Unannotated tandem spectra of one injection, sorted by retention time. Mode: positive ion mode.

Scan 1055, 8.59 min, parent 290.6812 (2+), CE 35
246.2657 = 2 | 281.8362 = 100 | 416.3354 = 2

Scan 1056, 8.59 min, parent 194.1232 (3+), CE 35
129.9774 = 3 | 147.0773 = 5 | 170.5754 = 3 | 173.2692 = 2 |
182.3224 = 2 | 188.4095 = 11 | 203.7375 = 2 | 208.6520 = 2 |
217.6872 = 9 | 226.4862 = 7 | 246.2882 = 56 | 247.2746 = 3 |
255.3242 = 100 | 256.2938 = 3 | 345.2602 = 2

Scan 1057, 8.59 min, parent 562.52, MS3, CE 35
231.2213 = 15 | 248.1599 = 7 | 262.2622 = 6 | 266.2232 = 100 |
279.3055 = 5 | 283.7543 = 14 | 284.4313 = 38 | 346.9032 = 2 |
394.3608 = 48 | 416.3292 = 88 | 434.2878 = 36 | 491.2386 = 3 |
526.5499 = 2 | 527.6326 = 5 | 544.3975 = 25 | 545.5357 = 6

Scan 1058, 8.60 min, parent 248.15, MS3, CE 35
83.9325 = 9 | 93.1403 = 7 | 102.0025 = 4 | 109.9199 = 83 |
111.2120 = 6 | 129.2921 = 13 | 130.0618 = 79 | 131.1907 = 6 |
137.9550 = 28 | 156.2267 = 7 | 160.6258 = 11 | 183.1020 = 3 |
189.7018 = 19 | 205.2634 = 47 | 211.0305 = 26 | 211.7750 = 15 |
216.1722 = 7 | 221.2338 = 8 | 228.2022 = 6 | 229.6905 = 100 |
231.4139 = 11 | 232.8898 = 8 | 234.0095 = 17 | 235.0912 = 17 |
236.6072 = 11 | 238.8442 = 55 | 242.5170 = 22

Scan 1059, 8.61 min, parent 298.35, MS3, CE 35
110.0124 = 18 | 229.7543 = 38 | 231.2130 = 41 | 235.3800 = 17 |
289.2359 = 100 | 289.8587 = 28

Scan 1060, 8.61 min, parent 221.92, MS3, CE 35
130.0649 = 3 | 142.5457 = 5 | 147.0554 = 6 | 148.0294 = 3 |
190.6821 = 6 | 216.1524 = 100

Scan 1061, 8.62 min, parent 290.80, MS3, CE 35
255.4883 = 3 | 281.8079 = 100

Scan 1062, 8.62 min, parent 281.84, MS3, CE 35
129.0512 = 20 | 141.0584 = 3 | 169.0284 = 7 | 197.7451 = 7 |
231.2093 = 5 | 246.2974 = 100 | 259.2249 = 2 | 264.3531 = 3 |
266.2029 = 13 | 272.7104 = 5 | 273.3352 = 3

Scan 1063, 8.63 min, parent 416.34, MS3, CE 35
231.1142 = 100 | 398.4227 = 13 | 399.3806 = 3

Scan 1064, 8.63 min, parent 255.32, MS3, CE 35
147.0379 = 2 | 226.1727 = 5 | 246.3021 = 100

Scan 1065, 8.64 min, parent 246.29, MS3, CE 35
101.0214 = 6 | 110.0708 = 5 | 128.8923 = 100 | 130.0147 = 10 |
137.7067 = 8 | 181.0647 = 3 | 182.0311 = 12 | 189.3676 = 7 |
191.1190 = 3 | 202.7410 = 2 | 219.2507 = 3 | 220.2443 = 6 |
226.1253 = 86 | 227.2043 = 13 | 228.7283 = 6 | 231.1884 = 49 |
231.9902 = 15 | 237.4505 = 35 | 238.2042 = 6

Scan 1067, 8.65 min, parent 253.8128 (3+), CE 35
83.9485 = 2 | 100.8149 = 2 | 101.9621 = 4 | 109.9326 = 8 |
130.0762 = 4 | 137.7991 = 5 | 146.9412 = 11 | 155.9828 = 3 |
205.3270 = 3 | 210.8602 = 2 | 235.2060 = 5 | 236.0817 = 2 |
238.9064 = 65 | 242.2961 = 6 | 248.2159 = 100 | 289.2935 = 5 |
298.3959 = 71 | 303.2460 = 4 | 307.2223 = 34 | 307.8359 = 13 |
311.7384 = 29 | 312.3947 = 10 | 316.3329 = 49 | 347.3104 = 2 |
348.2860 = 3 | 412.4538 = 3 | 458.4158 = 17 | 459.4468 = 4 |
476.4415 = 7 | 494.3916 = 4

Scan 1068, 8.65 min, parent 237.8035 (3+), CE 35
103.9766 = 5 | 203.1057 = 3 | 206.8785 = 3 | 215.9330 = 14 |
221.8718 = 100 | 232.0382 = 11 | 246.2847 = 3 | 255.1837 = 12 |
281.7435 = 21 | 282.3767 = 5 | 283.2826 = 3 | 290.8321 = 63 |
319.9482 = 7

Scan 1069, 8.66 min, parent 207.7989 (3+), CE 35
85.2497 = 5 | 110.0242 = 10 | 123.0155 = 7 | 124.2916 = 17 |
131.0539 = 10 | 132.7314 = 11 | 134.1309 = 45 | 139.2288 = 3 |
145.8738 = 9 | 147.8854 = 5 | 148.7832 = 3 | 150.9731 = 8 |
152.0784 = 41 | 152.8070 = 5 | 161.9115 = 29 | 164.0923 = 14 |
165.0742 = 6 | 166.3586 = 35 | 166.9949 = 90 | 179.8849 = 68 |
184.9191 = 35 | 186.8733 = 4 | 190.0263 = 11 | 191.1051 = 28 |
193.1812 = 60 | 198.9180 = 47 | 199.6375 = 8 | 202.4962 = 100 |
235.2750 = 3 | 244.2048 = 24 | 283.5582 = 7 | 285.0530 = 10 |
286.3794 = 8

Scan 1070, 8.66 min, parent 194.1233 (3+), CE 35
129.9721 = 2 | 147.0352 = 4 | 188.4168 = 12 | 206.7078 = 3 |
208.6993 = 3 | 217.7749 = 6 | 226.5372 = 8 | 246.3021 = 59 |
247.1767 = 5 | 255.3013 = 100 | 256.2582 = 4 | 345.2833 = 3 |
363.2289 = 3

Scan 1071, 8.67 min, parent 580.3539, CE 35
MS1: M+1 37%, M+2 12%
231.1190 = 6 | 232.1227 = 2 | 248.2149 = 5 | 266.2714 = 21 |
267.2495 = 5 | 284.2607 = 24 | 297.2789 = 4 | 332.3076 = 2 |
345.3109 = 2 | 394.3692 = 12 | 395.4728 = 3 | 412.3641 = 20 |
413.2236 = 7 | 416.3109 = 27 | 417.4200 = 13 | 437.0568 = 2 |
452.4058 = 14 | 453.3121 = 4 | 545.5091 = 5 | 562.4552 = 100 |
563.3851 = 36 | 572.5513 = 2

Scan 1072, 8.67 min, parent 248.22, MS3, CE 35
83.9537 = 14 | 102.1499 = 2 | 110.0459 = 27 | 111.0896 = 4 |
129.1034 = 17 | 130.0482 = 67 | 160.6687 = 25 | 175.9418 = 7 |
185.0783 = 15 | 205.2287 = 100 | 211.2235 = 6 | 212.1178 = 4 |
220.3277 = 14 | 229.6843 = 28 | 231.0827 = 18 | 234.2583 = 12 |
235.1890 = 33 | 238.4703 = 4 | 242.3936 = 47

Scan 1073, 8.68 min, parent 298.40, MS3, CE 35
109.9625 = 19 | 137.9532 = 5 | 229.8199 = 26 | 231.1753 = 38 |
234.5203 = 6 | 249.0826 = 6 | 275.7413 = 9 | 289.4254 = 100 |
290.2307 = 3

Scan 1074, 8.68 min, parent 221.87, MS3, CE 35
142.6435 = 3 | 147.0247 = 6 | 190.5609 = 9 | 197.5681 = 4 |
216.0693 = 100

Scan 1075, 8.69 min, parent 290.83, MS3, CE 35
255.3717 = 3 | 281.7907 = 100

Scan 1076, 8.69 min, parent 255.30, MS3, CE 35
129.0702 = 3 | 226.1857 = 3 | 246.2773 = 100

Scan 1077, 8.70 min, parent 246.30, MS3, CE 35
70.2308 = 2 | 83.9608 = 5 | 99.1128 = 15 | 129.1139 = 100 |
130.1021 = 9 | 168.1393 = 3 | 173.7080 = 16 | 181.2473 = 11 |
182.5938 = 10 | 202.7840 = 14 | 206.8556 = 8 | 208.1694 = 7 |
209.1163 = 4 | 219.2251 = 3 | 223.6842 = 8 | 226.1372 = 67 |
227.1219 = 6 | 228.7098 = 34 | 231.2127 = 34 | 232.1625 = 16 |
232.8793 = 8 | 237.5789 = 18 | 238.3146 = 21

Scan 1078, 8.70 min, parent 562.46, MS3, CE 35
231.1017 = 33 | 248.3699 = 11 | 266.1600 = 82 | 279.3726 = 4 |
284.2106 = 48 | 376.3062 = 5 | 394.3446 = 42 | 398.4923 = 3 |
399.3873 = 4 | 416.3681 = 100 | 417.3229 = 3 | 434.4107 = 36 |
494.6721 = 4 | 544.4671 = 25 | 545.6230 = 4

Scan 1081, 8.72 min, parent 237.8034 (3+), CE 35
104.0092 = 5 | 147.1384 = 7 | 174.9964 = 3 | 203.0943 = 7 |
206.9150 = 3 | 216.0132 = 19 | 221.8996 = 100 | 231.1343 = 4 |
231.9788 = 10 | 246.1813 = 4 | 255.1716 = 16 | 255.7877 = 3 |
281.7057 = 18 | 282.3367 = 8 | 283.3968 = 4 | 290.9065 = 95 |
292.1101 = 2 | 319.8455 = 3 | 345.3181 = 2

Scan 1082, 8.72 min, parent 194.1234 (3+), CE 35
147.0283 = 5 | 188.5099 = 15 | 208.6932 = 3 | 217.7508 = 8 |
226.5482 = 8 | 246.3304 = 58 | 247.2270 = 6 | 255.3136 = 100 |
256.2452 = 4 | 345.3634 = 3 | 381.3887 = 2

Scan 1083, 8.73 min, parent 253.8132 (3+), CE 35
83.8810 = 2 | 101.0330 = 3 | 102.0969 = 2 | 110.0440 = 6 |
130.0752 = 6 | 137.8747 = 4 | 147.0287 = 9 | 156.1685 = 4 |
161.0082 = 2 | 235.1149 = 6 | 238.8568 = 55 | 239.5925 = 7 |
242.1045 = 4 | 248.2159 = 100 | 248.9821 = 2 | 284.2426 = 2 |
285.1655 = 2 | 289.3896 = 9 | 298.3191 = 64 | 303.3664 = 6 |
307.4677 = 44 | 311.7299 = 45 | 312.3523 = 12 | 316.4525 = 60 |
458.3276 = 16 | 459.4079 = 3 | 476.4070 = 6 | 494.5166 = 3

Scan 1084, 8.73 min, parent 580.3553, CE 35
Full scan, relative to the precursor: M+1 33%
206.0434 = 2 | 209.1802 = 2 | 231.1069 = 10 | 232.1236 = 2 |
248.0893 = 11 | 266.2752 = 39 | 267.2798 = 2 | 284.2134 = 38 |
285.2083 = 3 | 297.2169 = 13 | 315.1162 = 4 | 394.3387 = 18 |
395.1937 = 3 | 398.3268 = 8 | 412.3073 = 31 | 416.4098 = 25 |
434.2737 = 12 | 452.2812 = 9 | 453.3622 = 6 | 510.7248 = 2 |
545.2745 = 5 | 562.4661 = 100 | 563.5474 = 71

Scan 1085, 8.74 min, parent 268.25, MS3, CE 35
212.0951 = 100 | 252.2466 = 7

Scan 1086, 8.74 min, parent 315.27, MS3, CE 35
133.1248 = 5 | 240.1391 = 3 | 244.0751 = 3 | 258.0749 = 5 |
258.7182 = 10 | 292.7553 = 4 | 297.9426 = 20 | 301.3083 = 2 |
306.5919 = 100 | 307.3442 = 22

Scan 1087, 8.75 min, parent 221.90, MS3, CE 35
129.1924 = 2 | 130.0521 = 4 | 142.6196 = 8 | 147.1138 = 14 |
190.5930 = 12 | 197.5389 = 5 | 210.2914 = 3 | 213.7019 = 2 |
216.0320 = 100 | 216.7085 = 7

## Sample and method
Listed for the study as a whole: food metagenome, blank sample
Mass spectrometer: LTQ-FT (Thermo Fisher Scientific)
Sample: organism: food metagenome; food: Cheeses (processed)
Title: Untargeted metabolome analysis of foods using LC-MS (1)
